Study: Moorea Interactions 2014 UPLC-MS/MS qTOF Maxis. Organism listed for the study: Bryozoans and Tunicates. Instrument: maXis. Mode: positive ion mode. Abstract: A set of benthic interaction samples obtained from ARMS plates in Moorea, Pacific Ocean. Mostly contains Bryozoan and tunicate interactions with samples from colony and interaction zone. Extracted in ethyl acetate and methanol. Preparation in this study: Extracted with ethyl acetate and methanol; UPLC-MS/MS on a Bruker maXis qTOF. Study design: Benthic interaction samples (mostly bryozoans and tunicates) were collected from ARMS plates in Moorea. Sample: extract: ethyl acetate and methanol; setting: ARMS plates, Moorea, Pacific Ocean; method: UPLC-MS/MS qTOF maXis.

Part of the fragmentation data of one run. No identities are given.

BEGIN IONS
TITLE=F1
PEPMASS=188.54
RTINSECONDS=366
173.94 52
168.03 53
165.04 100
163.93 59
157.52 56
156.53 54
156.03 85
150.03 58
147.53 52
138.53 49
138.03 60
129.52 54
101.94 62
79.36 58
END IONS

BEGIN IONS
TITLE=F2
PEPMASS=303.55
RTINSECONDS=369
240.02 68
210.91 68
184.03 47
184.02 82
180.97 29
157.49 100
155.98 29
129.48 35
124.96 53
120.48 40
112.95 34
111.48 32
103.96 30
94.38 38
END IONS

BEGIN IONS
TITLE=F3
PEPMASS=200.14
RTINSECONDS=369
192.93 39
176.93 100
158.92 53
156.93 51
154.00 30
151.91 31
148.02 35
147.03 38
139.52 32
139.02 39
120.91 34
118.00 30
106.96 31
104.97 35
END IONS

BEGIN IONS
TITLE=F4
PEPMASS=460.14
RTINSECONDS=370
457.26 26
419.13 30
417.11 29
352.22 22
279.07 20
218.12 20
215.36 20
176.94 100
159.03 22
158.04 20
157.06 21
145.96 34
124.35 20
78.38 21
END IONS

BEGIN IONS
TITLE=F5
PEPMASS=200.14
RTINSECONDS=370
176.93 66
174.92 39
169.01 36
168.91 77
158.92 73
158.70 39
156.91 100
146.97 37
140.91 68
138.91 71
122.92 34
122.91 36
120.91 54
67.36 36
END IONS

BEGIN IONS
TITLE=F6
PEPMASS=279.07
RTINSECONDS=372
239.48 55
216.54 62
210.90 67
188.04 52
184.02 67
167.98 51
154.89 71
153.95 50
148.97 93
147.49 51
141.01 65
136.89 100
102.28 49
86.07 59
END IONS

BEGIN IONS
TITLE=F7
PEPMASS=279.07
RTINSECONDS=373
257.87 37
224.06 37
221.85 37
217.87 41
210.90 64
194.91 49
174.90 37
166.01 41
154.89 100
138.49 40
136.89 41
120.88 35
120.48 38
104.08 44
END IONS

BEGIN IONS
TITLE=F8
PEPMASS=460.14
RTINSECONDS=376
460.21 46
442.24 56
418.12 51
417.11 77
406.69 42
399.11 46
356.27 42
321.05 46
240.04 49
236.08 53
234.03 52
194.95 44
191.12 49
176.94 100
END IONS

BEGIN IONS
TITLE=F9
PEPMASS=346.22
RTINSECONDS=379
329.07 22
299.22 33
298.22 100
266.60 28
228.33 23
179.42 28
174.95 24
168.47 25
139.93 26
122.04 22
112.96 24
108.98 25
104.04 25
57.30 22
END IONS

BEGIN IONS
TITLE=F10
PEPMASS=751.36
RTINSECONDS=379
751.36 13
607.84 12
568.25 9
496.92 9
396.23 27
389.04 9
228.20 9
209.37 9
200.42 10
185.02 10
184.02 100
159.31 9
146.41 9
88.16 11
END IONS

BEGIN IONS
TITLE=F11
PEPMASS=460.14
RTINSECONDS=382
460.21 49
419.11 61
417.11 100
366.46 60
356.24 73
345.03 51
286.13 82
286.11 73
203.49 57
184.02 89
176.94 57
174.03 67
159.06 48
120.93 60
END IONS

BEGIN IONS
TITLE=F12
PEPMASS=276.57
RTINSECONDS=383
253.88 44
224.05 61
216.91 49
198.87 88
180.87 48
162.90 44
154.90 68
136.89 100
129.49 59
128.98 50
118.88 70
111.50 61
67.64 51
52.73 49
END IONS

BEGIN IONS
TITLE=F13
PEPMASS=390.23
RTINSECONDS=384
308.15 37
298.22 100
298.10 32
225.98 31
193.03 29
186.91 29
184.01 32
148.98 47
143.02 32
135.15 32
121.00 34
120.04 30
99.05 34
98.06 33
END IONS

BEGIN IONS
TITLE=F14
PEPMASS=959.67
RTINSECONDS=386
843.28 48
772.67 42
674.96 48
524.21 89
522.19 100
507.11 47
502.16 44
460.12 43
455.27 41
453.21 41
434.17 45
422.22 40
419.11 42
339.20 42
END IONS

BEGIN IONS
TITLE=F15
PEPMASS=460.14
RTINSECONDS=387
460.26 11
451.07 9
419.11 10
418.11 22
417.11 100
384.04 9
338.16 10
337.16 11
286.10 15
177.94 11
176.94 49
172.91 9
120.93 14
109.78 9
END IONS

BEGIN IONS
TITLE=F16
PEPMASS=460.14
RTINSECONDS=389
460.25 26
419.12 20
418.11 34
417.18 31
417.15 39
417.11 90
399.10 31
368.97 19
318.03 18
285.25 20
256.19 23
194.94 42
176.94 100
120.93 21
END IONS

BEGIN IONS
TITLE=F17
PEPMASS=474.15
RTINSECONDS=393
461.33 20
433.12 20
432.12 45
431.12 100
417.11 19
416.67 22
372.74 22
351.17 27
340.06 20
315.10 19
270.33 20
260.58 20
235.05 19
98.16 19
END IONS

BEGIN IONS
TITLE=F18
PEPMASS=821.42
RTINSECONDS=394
821.42 12
742.70 12
638.40 13
529.01 13
517.69 12
483.19 12
460.16 12
422.23 22
421.09 21
224.94 12
185.02 18
184.02 100
167.13 13
152.88 13
END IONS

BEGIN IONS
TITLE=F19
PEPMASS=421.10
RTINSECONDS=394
421.10 79
419.15 42
404.16 46
392.28 36
321.04 100
220.99 37
202.98 64
184.96 35
184.01 54
162.00 39
146.96 34
146.94 42
145.06 33
131.05 33
END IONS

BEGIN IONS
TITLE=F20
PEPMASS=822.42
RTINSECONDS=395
822.42 9
685.07 8
654.51 10
423.18 10
422.10 9
421.38 10
421.10 16
242.00 10
186.02 9
185.02 13
184.02 100
115.03 10
104.07 17
79.31 10
END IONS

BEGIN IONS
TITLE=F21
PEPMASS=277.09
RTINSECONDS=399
277.08 65
261.85 38
234.88 55
224.03 38
221.08 38
219.14 37
219.00 38
217.88 44
167.98 100
159.07 39
148.98 56
135.90 36
120.48 38
108.99 42
END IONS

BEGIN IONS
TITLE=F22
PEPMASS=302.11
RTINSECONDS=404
230.86 38
196.87 39
194.85 38
190.92 44
168.97 39
166.02 45
152.95 75
136.96 100
134.07 41
119.04 43
112.96 40
77.91 38
73.65 47
57.12 38
END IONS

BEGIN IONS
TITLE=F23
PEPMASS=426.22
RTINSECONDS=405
377.04 79
345.17 80
324.22 80
316.09 82
298.51 77
277.07 79
269.83 77
236.88 80
210.90 80
172.82 100
164.98 98
158.99 80
158.49 88
146.98 89
END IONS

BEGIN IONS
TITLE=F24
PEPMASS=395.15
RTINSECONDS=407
395.16 71
386.66 64
338.12 67
301.92 77
301.12 63
300.31 100
299.81 71
296.04 81
272.07 86
198.03 63
196.87 61
157.49 79
153.01 66
97.07 77
END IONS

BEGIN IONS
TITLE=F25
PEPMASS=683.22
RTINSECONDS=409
683.22 100
575.96 16
557.98 12
521.02 12
376.14 11
352.23 11
341.11 12
330.23 12
323.13 16
293.07 11
276.84 12
188.06 11
185.02 12
136.02 12
END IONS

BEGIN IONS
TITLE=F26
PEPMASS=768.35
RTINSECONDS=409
768.34 16
723.12 12
714.26 13
499.22 11
473.98 12
406.06 13
322.07 13
301.05 12
185.02 15
184.02 100
159.25 13
133.06 13
79.87 11
66.81 13
END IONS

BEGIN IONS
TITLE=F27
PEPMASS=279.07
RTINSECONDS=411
236.87 30
211.95 30
202.98 37
192.88 42
156.51 34
148.98 100
138.83 35
138.69 33
136.89 32
123.97 37
122.91 30
122.16 32
95.02 38
79.47 30
END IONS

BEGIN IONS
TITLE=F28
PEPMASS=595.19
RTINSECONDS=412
595.19 100
551.09 13
549.07 31
465.11 11
449.91 10
395.16 13
311.12 12
311.03 14
301.53 11
277.09 13
275.04 11
184.01 20
127.07 13
104.08 11
END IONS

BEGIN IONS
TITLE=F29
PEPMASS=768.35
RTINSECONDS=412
768.35 16
557.06 12
515.12 12
424.27 12
397.48 11
308.55 12
219.02 11
185.02 25
184.02 100
140.79 12
135.01 11
133.06 11
124.96 11
67.37 12
END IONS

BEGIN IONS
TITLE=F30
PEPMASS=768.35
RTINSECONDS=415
768.36 12
630.53 9
559.09 7
267.17 7
221.12 8
207.93 11
185.02 11
184.02 100
166.01 7
146.93 8
146.07 8
108.68 9
83.63 8
46.82 8
END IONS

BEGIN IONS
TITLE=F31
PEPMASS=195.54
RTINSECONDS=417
186.95 42
184.04 45
177.03 48
174.93 44
174.92 51
170.96 41
167.53 38
165.04 59
156.91 100
147.03 45
135.92 48
119.05 43
116.90 48
105.88 36
END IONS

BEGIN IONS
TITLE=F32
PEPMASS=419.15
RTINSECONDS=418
419.15 100
355.26 19
340.85 19
311.20 17
290.81 17
289.06 17
278.32 20
259.77 20
254.17 17
195.04 19
177.52 18
138.48 17
138.05 17
121.06 20
END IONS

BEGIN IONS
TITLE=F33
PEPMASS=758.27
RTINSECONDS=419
758.27 16
715.26 27
629.68 16
577.45 18
577.37 39
356.79 14
319.59 16
259.11 15
185.02 28
184.01 100
163.96 16
155.14 16
146.93 15
89.99 16
END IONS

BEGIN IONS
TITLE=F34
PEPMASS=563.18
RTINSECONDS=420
561.29 7
561.22 14
547.06 6
503.10 4
430.18 5
416.76 5
341.20 5
297.15 6
295.09 5
294.09 33
293.08 100
292.92 5
200.86 6
82.30 5
END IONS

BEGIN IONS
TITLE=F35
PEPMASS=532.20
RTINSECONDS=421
532.23 78
530.61 32
474.15 71
473.15 100
447.14 31
434.84 26
395.66 26
277.08 26
264.06 26
257.18 25
248.57 29
178.94 24
114.53 25
71.04 27
END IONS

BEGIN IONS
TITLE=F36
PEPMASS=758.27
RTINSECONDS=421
758.27 27
756.34 25
716.25 39
715.24 34
577.37 26
558.25 18
550.95 18
511.16 21
487.22 18
362.11 19
184.02 100
163.96 30
153.52 19
140.02 19
END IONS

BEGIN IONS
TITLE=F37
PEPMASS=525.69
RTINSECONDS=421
525.69 100
506.17 37
471.85 39
466.66 39
436.17 57
382.74 39
379.44 41
378.66 37
353.19 100
195.16 38
184.02 40
183.05 42
144.33 43
104.08 41
END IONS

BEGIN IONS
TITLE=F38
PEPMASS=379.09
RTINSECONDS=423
310.09 59
309.32 53
267.11 55
184.01 100
173.06 63
166.98 57
161.09 55
148.03 54
146.09 53
141.02 56
136.89 53
134.05 54
129.48 59
124.96 55
END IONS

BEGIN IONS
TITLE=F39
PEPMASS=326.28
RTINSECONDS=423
326.32 14
326.28 100
286.95 12
278.22 10
270.83 13
258.33 13
213.06 10
186.16 48
184.14 10
175.66 14
166.49 14
158.89 10
150.06 12
123.07 12
END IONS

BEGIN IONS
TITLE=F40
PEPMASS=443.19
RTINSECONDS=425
443.19 100
418.08 18
406.05 19
380.77 19
366.81 22
311.21 19
310.76 18
288.05 25
282.07 20
254.57 18
165.04 28
128.02 19
125.98 23
122.00 19
END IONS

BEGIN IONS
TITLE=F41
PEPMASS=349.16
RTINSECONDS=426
307.14 55
219.10 78
213.09 50
190.97 46
188.06 47
179.08 50
174.97 49
153.07 46
137.05 53
135.04 73
124.04 84
123.04 100
121.06 48
95.01 73
END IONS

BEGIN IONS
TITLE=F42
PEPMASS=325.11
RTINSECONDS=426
309.13 79
255.55 98
245.79 83
222.93 96
214.19 75
208.51 92
192.91 75
186.16 100
184.02 94
158.14 77
149.06 79
123.05 85
119.05 91
93.04 91
END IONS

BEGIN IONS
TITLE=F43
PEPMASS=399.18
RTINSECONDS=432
399.18 100
397.11 16
310.81 17
274.59 18
238.09 19
231.83 16
229.36 20
226.97 21
189.04 18
179.50 16
147.09 16
105.08 16
97.04 20
96.69 18
END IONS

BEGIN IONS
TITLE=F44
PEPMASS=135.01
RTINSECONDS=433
122.63 6
121.06 19
121.05 100
116.90 29
END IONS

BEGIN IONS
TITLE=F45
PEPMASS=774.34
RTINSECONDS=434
774.40 17
774.34 27
714.29 39
629.07 17
606.54 17
591.38 29
544.61 16
419.11 19
353.15 17
213.10 17
207.93 17
185.01 27
184.02 100
104.07 23
END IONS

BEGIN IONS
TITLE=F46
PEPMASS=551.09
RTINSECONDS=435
551.09 100
549.29 20
548.28 18
533.09 22
476.06 25
423.27 18
311.19 18
259.04 18
251.05 18
250.31 21
223.89 17
179.06 17
153.00 17
105.25 18
END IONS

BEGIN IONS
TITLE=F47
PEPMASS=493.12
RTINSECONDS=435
493.12 100
479.16 47
456.12 51
414.12 49
387.65 48
364.18 48
323.35 46
300.02 51
237.04 49
215.00 46
200.06 57
165.00 47
81.62 44
71.80 47
END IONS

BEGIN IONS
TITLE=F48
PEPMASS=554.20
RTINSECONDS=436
554.20 100
552.22 28
552.14 28
552.09 35
551.19 38
551.10 76
466.58 29
430.68 27
406.17 29
404.14 31
385.50 29
302.12 39
290.11 28
206.08 32
END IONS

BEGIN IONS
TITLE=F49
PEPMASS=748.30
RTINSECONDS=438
746.35 7
746.29 8
704.27 8
564.37 8
563.37 11
521.71 7
421.13 6
393.10 7
386.15 13
385.15 8
376.13 7
185.02 13
184.02 100
59.78 6
END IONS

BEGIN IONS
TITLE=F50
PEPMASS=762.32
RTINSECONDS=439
760.34 24
760.28 18
758.34 16
758.28 16
716.25 18
577.37 43
506.66 15
376.14 16
236.95 18
221.06 18
184.01 100
168.03 16
163.96 41
142.38 16
END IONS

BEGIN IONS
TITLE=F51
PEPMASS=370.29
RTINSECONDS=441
370.29 100
368.31 45
327.09 22
315.28 21
313.87 29
268.17 23
248.99 22
229.16 22
222.10 27
180.90 21
165.09 22
159.41 31
149.07 25
83.57 21
END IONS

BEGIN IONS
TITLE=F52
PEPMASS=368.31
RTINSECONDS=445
368.31 100
283.93 16
256.22 36
254.20 18
166.07 16
159.28 16
156.13 48
155.04 16
145.13 19
142.04 16
141.27 18
141.00 19
93.04 23
89.37 16
END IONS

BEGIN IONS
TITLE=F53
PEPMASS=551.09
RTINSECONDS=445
551.09 100
549.16 25
549.12 21
549.08 49
534.09 32
533.09 24
434.70 16
421.13 21
378.52 21
271.20 26
268.95 17
214.91 18
202.66 19
173.04 17
END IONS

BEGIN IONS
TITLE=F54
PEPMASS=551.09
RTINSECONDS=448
551.09 100
549.16 14
549.08 25
534.08 17
533.08 17
452.63 13
388.14 14
341.06 18
305.05 13
302.11 13
275.04 13
247.06 12
184.02 20
164.05 15
END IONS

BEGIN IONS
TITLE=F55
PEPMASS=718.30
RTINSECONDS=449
681.21 11
577.96 10
417.15 10
407.07 10
389.13 42
388.12 94
339.18 17
221.07 9
185.02 14
184.01 100
176.00 16
165.34 11
162.51 10
116.18 9
END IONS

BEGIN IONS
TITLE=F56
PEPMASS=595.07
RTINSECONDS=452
595.17 15
595.13 32
595.07 100
593.08 27
568.10 14
567.08 16
537.06 20
536.07 14
535.06 32
507.09 14
447.09 14
318.09 13
163.06 15
121.06 20
END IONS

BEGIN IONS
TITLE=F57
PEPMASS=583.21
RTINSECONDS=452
583.20 100
581.09 70
540.97 50
361.12 49
342.46 51
304.17 75
260.18 49
253.56 64
197.07 47
196.07 53
181.07 58
178.88 58
135.08 47
121.07 87
END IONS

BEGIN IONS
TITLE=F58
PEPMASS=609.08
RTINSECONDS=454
609.14 33
609.07 100
607.06 26
591.07 32
580.72 23
532.08 34
440.14 28
354.16 32
351.59 31
343.94 32
337.04 27
194.02 25
189.10 26
184.02 23
END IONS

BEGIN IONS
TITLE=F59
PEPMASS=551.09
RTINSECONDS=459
551.09 100
549.07 12
534.08 4
533.09 13
521.09 6
431.68 4
369.84 4
361.04 4
323.96 5
291.08 4
269.09 4
182.39 4
146.99 5
103.01 4
END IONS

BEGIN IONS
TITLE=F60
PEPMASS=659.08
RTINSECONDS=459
659.07 100
616.22 19
377.21 19
325.12 20
323.09 28
297.18 23
267.04 33
260.07 19
222.07 19
220.86 21
205.13 20
184.01 25
171.06 25
159.03 20
END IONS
